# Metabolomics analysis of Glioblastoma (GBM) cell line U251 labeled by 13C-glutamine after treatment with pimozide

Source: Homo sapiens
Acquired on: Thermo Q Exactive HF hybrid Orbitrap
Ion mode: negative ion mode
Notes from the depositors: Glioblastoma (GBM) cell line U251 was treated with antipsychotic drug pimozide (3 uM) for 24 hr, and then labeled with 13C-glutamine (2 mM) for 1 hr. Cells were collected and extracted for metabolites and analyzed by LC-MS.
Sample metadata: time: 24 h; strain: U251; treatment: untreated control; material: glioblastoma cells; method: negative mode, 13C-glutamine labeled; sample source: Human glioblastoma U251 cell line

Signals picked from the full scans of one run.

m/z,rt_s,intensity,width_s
277.995,425,8.5e5,22
549.944,425,8.3e5,17
588.897,425,6.1e5,16
313.030,425,6.1e5,3
752.905,425,5.8e5,11
535.928,425,5.7e5,13
199.034,425,4.6e5,3
131.046,425,4.4e5,3
726.964,425,3.8e5,7
428.987,425,2.0e5,3
738.887,425,3.2e5,3
386.940,425,2.5e5,3
245.043,426,9.4e5,3
677.910,426,2.0e5,2
427.984,426,6.7e5,16
84.991,426,3.0e5,12
381.017,426,2.6e5,2
862.940,426,1.7e5,3
440.997,426,1.4e6,16
195.992,426,8.2e5,22
482.958,426,4.2e5,9
699.933,426,2.4e5,1
660.933,426,2.3e5,2
672.991,426,2.2e5,2
228.049,426,2.0e5,2
618.936,426,2.0e5,1
386.005,426,2.5e5,1
400.020,426,2.3e5,2
718.909,426,1.9e5,4
160.062,426,1.2e6,3
182.043,426,9.4e5,3
250.031,426,8.1e5,2
318.018,426,5.2e5,2
521.913,427,1.6e5,1
658.975,427,7.6e5,8
590.987,427,7.3e5,8
524.958,427,2.1e5,2
800.914,427,1.9e5,4
113.981,427,7.7e5,23
564.961,427,2.0e5,6
